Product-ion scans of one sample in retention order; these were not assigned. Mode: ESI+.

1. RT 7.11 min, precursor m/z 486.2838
113.154|3, 181.208|4, 235.280|4, 255.291|3, 351.392|3
353.417|7, 354.417|3, 369.419|8, 386.663|7, 387.402|100
402.446|3, 405.479|3, 411.474|9, 412.452|5, 422.657|3
423.428|7, 425.395|19, 426.403|11, 427.493|6, 428.451|61
429.517|3, 441.472|6, 451.419|4, 454.654|3, 467.473|13
468.522|35, 469.453|13, 470.464|3

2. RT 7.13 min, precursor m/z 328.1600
97.127|3, 123.111|3, 173.191|3, 181.230|2, 187.033|2
207.248|4, 219.037|3, 244.285|4, 245.182|46, 245.888|6
254.302|11, 255.162|3, 267.293|3, 272.174|6, 281.185|3
283.261|100, 284.023|4, 285.343|3, 294.081|3, 296.301|2
300.276|3, 310.364|70, 311.334|51

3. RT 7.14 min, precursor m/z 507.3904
376.440|30, 408.424|4, 444.426|100, 445.126|6, 462.430|34
463.059|2, 489.542|3

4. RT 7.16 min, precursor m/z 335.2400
121.161|3, 123.122|7, 137.178|5, 165.160|4, 179.222|8
197.214|5, 199.240|3, 205.225|4, 209.240|5, 217.274|5
219.148|3, 233.199|25, 245.309|6, 250.262|11, 251.176|69
252.094|7, 257.272|4, 263.275|6, 275.313|9, 277.264|16
278.870|4, 289.304|12, 293.241|7, 299.282|18, 303.265|3
307.322|14, 317.265|100, 318.382|25

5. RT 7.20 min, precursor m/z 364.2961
126.962|6, 135.081|8, 149.059|7, 241.117|5, 277.191|100
280.061|39, 280.173|7, 281.046|20, 293.205|25, 318.182|74
319.201|23, 324.034|5, 336.192|31, 345.232|9

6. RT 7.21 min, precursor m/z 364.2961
88.119|100, 277.240|12, 318.308|3, 319.264|6, 336.401|3
345.347|3, 346.328|10, 347.389|3

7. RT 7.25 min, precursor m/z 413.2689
105.145|5, 123.136|4, 169.213|5, 195.030|3, 197.185|5
219.210|4, 223.228|4, 255.274|6, 277.276|5, 282.322|3
296.309|3, 311.371|8, 312.690|12, 325.693|5, 326.358|29
339.390|8, 353.406|13, 354.426|4, 355.422|9, 356.392|3
357.382|4, 368.370|16, 377.430|9, 378.450|3, 381.384|9
394.471|36, 395.486|100, 396.404|17

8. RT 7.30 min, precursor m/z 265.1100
99.128|4, 111.082|6, 119.104|26, 123.089|9, 127.113|5
129.111|43, 137.103|11, 147.174|2, 149.034|9, 150.127|3
151.141|5, 153.150|3, 163.109|3, 181.205|6, 187.236|2
204.088|2, 207.236|12, 208.200|2, 209.194|6, 219.272|24
231.289|4, 233.288|2, 237.284|4, 246.299|17, 247.298|100
248.146|5

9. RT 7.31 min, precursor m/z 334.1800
166.061|5, 222.123|5, 250.119|100, 302.187|2, 306.182|2
316.197|2, 316.226|4

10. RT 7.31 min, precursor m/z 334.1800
250.283|100, 251.297|11, 271.319|2, 302.349|3, 306.346|16
316.363|21, 317.391|4

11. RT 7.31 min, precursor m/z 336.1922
109.102|5, 140.901|5, 199.006|5, 208.875|5, 250.729|5
252.134|27, 253.137|69, 279.193|100, 318.245|6, 319.184|40
319.223|6

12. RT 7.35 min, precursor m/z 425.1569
123.143|6, 181.225|5, 207.145|5, 271.044|6, 277.346|26
278.342|45, 279.312|24, 280.252|4, 289.343|7, 307.352|7
309.376|29, 322.372|7, 323.334|11, 326.399|23, 335.405|5
337.398|10, 351.415|15, 361.414|5, 368.717|6, 369.440|29
390.474|6, 393.413|9, 407.439|100

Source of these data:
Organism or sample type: Homo sapiens
Instrument: LTQ Orbitrap Velos
Time: 48 h
Method: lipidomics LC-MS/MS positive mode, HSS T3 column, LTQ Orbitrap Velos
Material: primary human airway epithelial cells
Treatment: icMERS-CoV infection
Project: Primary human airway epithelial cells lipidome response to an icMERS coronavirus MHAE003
